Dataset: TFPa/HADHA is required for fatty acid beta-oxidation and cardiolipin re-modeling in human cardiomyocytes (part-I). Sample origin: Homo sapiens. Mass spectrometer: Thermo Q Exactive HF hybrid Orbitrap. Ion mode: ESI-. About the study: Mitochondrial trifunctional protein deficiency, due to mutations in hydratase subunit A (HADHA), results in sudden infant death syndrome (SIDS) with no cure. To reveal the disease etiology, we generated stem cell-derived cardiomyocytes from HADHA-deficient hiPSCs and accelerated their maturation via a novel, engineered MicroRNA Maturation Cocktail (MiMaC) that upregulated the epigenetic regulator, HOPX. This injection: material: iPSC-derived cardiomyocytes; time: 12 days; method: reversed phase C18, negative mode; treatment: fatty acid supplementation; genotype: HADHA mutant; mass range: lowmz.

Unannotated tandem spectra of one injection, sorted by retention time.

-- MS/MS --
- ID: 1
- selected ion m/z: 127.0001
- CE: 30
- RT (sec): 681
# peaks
97.1725  93
101.1962  100
105.0471  89
115.4217  89

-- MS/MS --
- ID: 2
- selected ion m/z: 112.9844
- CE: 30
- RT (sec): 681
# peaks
91.2740  84
106.3745  100

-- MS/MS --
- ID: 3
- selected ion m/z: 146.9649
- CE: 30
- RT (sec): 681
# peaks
74.7017  100
88.4181  100
91.7203  91
119.3611  86
120.6077  95
126.5925  83

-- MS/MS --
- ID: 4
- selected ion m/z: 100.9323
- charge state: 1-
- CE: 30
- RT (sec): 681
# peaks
99.9246  57
100.9118  1
100.9323  100

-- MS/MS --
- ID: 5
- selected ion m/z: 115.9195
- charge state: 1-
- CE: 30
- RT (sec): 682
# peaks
89.0133  24
99.9248  24
115.9196  100

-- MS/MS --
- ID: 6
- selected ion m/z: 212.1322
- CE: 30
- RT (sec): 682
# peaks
92.0493  31
136.0425  23
141.0005  31
146.0964  47
148.1122  100
156.0114  20

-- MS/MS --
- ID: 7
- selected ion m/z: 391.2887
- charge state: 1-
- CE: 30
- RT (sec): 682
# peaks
115.1451  9
183.8074  11
331.2687  100

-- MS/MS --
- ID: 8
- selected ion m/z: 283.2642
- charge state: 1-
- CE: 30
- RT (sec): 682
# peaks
201.0248  1
283.2641  100

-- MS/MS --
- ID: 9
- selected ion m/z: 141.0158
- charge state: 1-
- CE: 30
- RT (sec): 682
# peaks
70.5884  92
120.0627  100

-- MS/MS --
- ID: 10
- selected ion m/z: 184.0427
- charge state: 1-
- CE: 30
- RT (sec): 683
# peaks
76.9687  6
94.9793  3
157.0512  1
166.0321  14
182.0272  2
184.0428  100

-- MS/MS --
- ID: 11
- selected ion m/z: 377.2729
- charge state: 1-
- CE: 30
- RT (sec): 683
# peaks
71.9074  16
83.0674  15
103.5117  22
216.2213  100
232.4285  18

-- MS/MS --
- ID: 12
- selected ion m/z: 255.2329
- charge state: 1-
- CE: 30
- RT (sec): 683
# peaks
213.3564  1
255.2328  100

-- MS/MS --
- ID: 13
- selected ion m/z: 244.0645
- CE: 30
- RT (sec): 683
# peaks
100.9324  41
115.9196  90
158.9745  36
166.0322  15
184.0428  100
217.9008  8

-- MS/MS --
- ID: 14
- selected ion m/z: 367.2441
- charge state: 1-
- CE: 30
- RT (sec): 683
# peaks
122.1363  17
202.9868  100
217.0018  74
297.2865  19
298.7340  19
328.8026  17

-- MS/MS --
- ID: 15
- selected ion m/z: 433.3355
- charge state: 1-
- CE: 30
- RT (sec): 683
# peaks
78.9952  43
81.0342  39
81.9678  44
119.9657  40
249.2613  44
283.2654  90
331.2685  100
351.2526  73
431.1997  52

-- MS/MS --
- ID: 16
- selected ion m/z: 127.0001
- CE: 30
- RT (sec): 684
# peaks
78.4174  93
82.1992  97
115.8192  100

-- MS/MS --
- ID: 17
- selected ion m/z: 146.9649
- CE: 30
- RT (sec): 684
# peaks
133.4023  100

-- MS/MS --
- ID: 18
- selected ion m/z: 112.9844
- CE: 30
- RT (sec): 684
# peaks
70.3572  82
109.8623  100

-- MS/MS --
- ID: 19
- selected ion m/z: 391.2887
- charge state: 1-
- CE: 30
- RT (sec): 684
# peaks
79.9515  10
99.8851  10
198.9879  11
331.2676  100

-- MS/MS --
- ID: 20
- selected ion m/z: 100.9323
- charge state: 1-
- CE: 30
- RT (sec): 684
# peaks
83.9299  1
88.9316  1
100.9324  100

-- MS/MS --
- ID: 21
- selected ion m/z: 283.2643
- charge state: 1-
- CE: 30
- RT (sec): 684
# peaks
70.8141  1
201.0251  1
283.2642  100

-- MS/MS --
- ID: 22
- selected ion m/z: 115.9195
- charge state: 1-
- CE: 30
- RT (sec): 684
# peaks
86.9428  5
89.0133  20
99.9244  22
115.9194  100

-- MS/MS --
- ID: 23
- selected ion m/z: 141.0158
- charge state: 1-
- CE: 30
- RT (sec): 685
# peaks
70.0612  100
71.9517  85
77.1084  88
77.9469  78
79.0097  82
80.9863  75
91.8791  74
95.0524  95
99.8957  84
105.8761  69
106.0527  81
106.8560  75
114.1295  84
115.1101  77
121.1640  76
122.1009  85
129.1433  78

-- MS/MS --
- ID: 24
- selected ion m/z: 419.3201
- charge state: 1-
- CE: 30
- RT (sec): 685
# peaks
71.3542  71
113.0602  81
124.3354  77
153.3650  74
190.6535  72
220.6426  85
255.2330  100
300.4889  89

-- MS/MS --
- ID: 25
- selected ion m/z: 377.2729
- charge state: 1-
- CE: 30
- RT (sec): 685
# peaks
132.8892  12
213.0646  100
213.0894  29
304.2477  16

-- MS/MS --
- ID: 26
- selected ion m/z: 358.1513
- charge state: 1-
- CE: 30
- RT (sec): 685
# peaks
166.0316  18
184.0426  100
298.1300  62

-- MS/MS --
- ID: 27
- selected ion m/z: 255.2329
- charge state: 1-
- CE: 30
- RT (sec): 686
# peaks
255.2329  100
255.2972  1

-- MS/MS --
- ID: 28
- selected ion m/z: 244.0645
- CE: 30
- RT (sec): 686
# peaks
100.9324  40
115.9195  100
158.9743  32
166.0323  13
184.0429  95
217.8999  7

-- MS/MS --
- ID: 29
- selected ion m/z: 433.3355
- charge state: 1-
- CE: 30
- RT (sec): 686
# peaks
130.9685  27
214.2582  100
259.8044  24
283.2647  50
304.2183  28
331.2694  91

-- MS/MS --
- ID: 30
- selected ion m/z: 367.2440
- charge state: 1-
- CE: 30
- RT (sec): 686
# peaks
117.0311  17
174.9915  24
202.9871  100
217.0029  72
291.7256  19
313.0379  15

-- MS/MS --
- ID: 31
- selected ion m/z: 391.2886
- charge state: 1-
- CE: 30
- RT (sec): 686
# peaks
74.5352  9
74.5920  9
87.3200  12
218.6747  31
294.4872  11
331.2696  100

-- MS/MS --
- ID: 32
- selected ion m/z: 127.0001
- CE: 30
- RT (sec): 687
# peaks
114.3510  84
118.3736  100
119.5346  88

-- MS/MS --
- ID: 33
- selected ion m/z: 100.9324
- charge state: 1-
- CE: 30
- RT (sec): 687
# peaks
99.9246  69
100.9324  100

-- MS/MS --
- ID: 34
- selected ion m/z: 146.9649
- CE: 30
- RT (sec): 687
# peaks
71.9199  76
74.0130  71
86.0296  78
87.0537  85
106.0422  86
108.9967  84
114.0833  75
120.9883  79
133.9933  80
134.9202  91
139.1798  89
142.0379  95
142.8576  80
146.9651  100

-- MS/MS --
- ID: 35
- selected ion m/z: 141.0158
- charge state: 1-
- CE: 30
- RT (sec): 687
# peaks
76.8876  93
85.7947  83
89.3785  100
103.3587  76
104.6033  79

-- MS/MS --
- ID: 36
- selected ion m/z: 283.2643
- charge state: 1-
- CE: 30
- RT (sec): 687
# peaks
70.8141  1
283.2642  100

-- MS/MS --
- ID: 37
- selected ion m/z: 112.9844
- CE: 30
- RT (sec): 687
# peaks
95.6096  87
95.9513  100
96.9684  91
99.1280  76
105.1862  94

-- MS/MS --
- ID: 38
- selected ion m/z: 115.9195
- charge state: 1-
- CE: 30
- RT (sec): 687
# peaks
89.0132  21
99.9247  26
115.9197  100

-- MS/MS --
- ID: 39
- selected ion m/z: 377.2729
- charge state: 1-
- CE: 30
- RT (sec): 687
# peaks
72.2559  11
73.6195  11
81.5315  14
213.0562  24
213.0813  100
304.2454  20

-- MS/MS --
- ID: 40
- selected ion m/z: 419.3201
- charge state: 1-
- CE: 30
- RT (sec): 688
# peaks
89.0733  64
113.0592  99
179.1918  69
255.2325  100
269.8209  79

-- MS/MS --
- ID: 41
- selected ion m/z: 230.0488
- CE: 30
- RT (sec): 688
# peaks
168.4508  28
168.7395  27
184.0430  100
218.6840  89

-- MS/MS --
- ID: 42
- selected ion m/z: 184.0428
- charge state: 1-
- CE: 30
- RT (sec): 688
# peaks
76.9688  5
94.9795  3
164.0172  1
166.0322  13
182.0269  1
184.0428  100

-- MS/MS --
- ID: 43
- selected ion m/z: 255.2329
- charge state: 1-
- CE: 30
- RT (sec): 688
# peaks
213.3518  1
255.2329  100

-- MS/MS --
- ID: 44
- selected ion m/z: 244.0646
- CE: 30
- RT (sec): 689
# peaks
100.9324  35
115.9196  88
158.9746  36
166.0321  14
184.0429  100
217.9009  10

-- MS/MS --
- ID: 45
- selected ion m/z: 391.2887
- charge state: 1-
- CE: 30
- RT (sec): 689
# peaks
73.5409  9
84.4784  8
106.1558  9
213.5893  72
266.6737  8
331.2680  100

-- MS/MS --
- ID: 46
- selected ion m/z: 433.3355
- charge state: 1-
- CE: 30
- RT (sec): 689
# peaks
96.0319  15
101.9756  19
174.9565  20
213.1470  84
213.1734  100
331.2679  35
356.9786  17
373.3158  28

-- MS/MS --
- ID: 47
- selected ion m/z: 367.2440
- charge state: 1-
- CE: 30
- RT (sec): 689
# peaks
86.8836  27
174.9926  28
202.9874  100
217.0036  98
217.0380  36
329.0933  31

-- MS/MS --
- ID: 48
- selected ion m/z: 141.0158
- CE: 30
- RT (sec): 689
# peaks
113.0117  100

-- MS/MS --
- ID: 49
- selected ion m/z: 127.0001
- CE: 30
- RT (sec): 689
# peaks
70.7556  92
78.0288  77
84.9897  100

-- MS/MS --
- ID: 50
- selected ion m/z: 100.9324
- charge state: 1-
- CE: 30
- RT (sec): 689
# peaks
99.9245  65
100.9323  100
101.0597  1

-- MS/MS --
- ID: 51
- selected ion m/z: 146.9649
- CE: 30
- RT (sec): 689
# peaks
84.8070  90
85.0128  91
130.6840  100

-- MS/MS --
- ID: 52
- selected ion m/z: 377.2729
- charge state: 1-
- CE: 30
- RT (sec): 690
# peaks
88.5838  18
100.4316  17
145.3672  18
179.3267  17
215.5796  100
250.1888  17

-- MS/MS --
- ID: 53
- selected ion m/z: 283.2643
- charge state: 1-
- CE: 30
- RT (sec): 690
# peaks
201.0256  1
213.0670  1
283.2643  100

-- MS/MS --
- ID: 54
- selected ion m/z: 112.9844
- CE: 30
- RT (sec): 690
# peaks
75.5652  100
86.4734  99
106.0942  82

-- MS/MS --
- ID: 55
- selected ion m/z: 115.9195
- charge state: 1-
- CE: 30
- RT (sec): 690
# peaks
89.0134  25
98.0228  5
99.9245  22
115.9194  100

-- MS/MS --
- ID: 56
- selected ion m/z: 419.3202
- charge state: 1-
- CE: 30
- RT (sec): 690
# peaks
71.5383  10
89.4987  12
153.4063  13
198.7255  12
213.4383  27
213.4631  100
252.7320  13

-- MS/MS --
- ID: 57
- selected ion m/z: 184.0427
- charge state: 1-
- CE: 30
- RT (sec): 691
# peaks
76.9688  5
78.9841  1
94.9792  3
166.0320  14
182.0272  2
184.0428  100

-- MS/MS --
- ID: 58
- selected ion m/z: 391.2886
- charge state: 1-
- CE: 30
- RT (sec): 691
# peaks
177.1247  10
186.2081  10
216.2073  16
216.2273  18
331.2673  100

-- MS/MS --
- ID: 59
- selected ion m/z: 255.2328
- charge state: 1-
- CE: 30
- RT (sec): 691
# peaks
213.3449  1
255.2328  100

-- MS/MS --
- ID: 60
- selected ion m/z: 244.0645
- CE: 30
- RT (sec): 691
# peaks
100.9323  29
115.9195  93
158.9746  39
166.0325  15
184.0428  100
217.9010  10

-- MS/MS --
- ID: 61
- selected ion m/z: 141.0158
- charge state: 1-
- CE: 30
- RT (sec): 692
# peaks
70.7405  95
80.4304  81
82.7690  87
90.2150  75
120.5471  100

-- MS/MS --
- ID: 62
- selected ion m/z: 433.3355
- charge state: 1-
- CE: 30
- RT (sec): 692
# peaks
156.8360  24
170.9741  24
214.2586  81
283.2640  100
292.0778  25
302.7253  26
331.2677  99

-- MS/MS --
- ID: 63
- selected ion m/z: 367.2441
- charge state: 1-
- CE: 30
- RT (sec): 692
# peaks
133.4115  23
144.7690  25
202.9869  85
217.0018  100
220.6317  31

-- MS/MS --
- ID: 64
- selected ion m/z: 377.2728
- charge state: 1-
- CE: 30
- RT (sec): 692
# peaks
71.9414  26
85.8521  29
88.7154  29
218.6671  100

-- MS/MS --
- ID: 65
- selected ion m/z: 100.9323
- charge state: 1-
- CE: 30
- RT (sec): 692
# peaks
99.9246  63
100.9324  100

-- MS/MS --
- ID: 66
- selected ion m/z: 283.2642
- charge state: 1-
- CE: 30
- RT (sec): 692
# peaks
283.2048  1
283.2643  100
283.3237  1
283.3394  1

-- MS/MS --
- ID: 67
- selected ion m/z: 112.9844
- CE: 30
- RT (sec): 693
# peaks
84.7163  74
84.9897  100
85.6825  86

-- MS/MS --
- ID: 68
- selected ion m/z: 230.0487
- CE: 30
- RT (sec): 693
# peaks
141.8295  11
141.8407  14
184.0421  100

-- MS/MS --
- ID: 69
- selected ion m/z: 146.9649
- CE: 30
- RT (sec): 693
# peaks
80.5686  100
118.5457  93
135.9573  92

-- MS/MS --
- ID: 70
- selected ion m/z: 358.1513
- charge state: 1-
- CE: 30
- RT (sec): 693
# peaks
166.0323  19
184.0428  100
298.1307  53

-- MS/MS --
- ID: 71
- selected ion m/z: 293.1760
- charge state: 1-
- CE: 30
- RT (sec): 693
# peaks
71.0125  7
193.1593  17
220.1465  33
221.1543  90
236.1052  100
249.1853  7
293.1773  28

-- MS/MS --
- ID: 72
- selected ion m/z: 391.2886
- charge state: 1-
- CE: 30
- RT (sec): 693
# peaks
159.0671  14
292.8559  11
331.2669  100
370.9782  12

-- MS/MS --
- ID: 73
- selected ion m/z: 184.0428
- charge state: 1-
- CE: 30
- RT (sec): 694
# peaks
76.9687  6
78.9844  1
94.9794  3
164.0163  1
166.0322  14
182.0270  2
184.0428  100

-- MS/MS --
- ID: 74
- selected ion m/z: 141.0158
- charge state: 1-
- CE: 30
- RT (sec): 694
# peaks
79.2198  92
80.2273  100
80.5132  96
99.1462  91
122.9700  94
130.3123  86
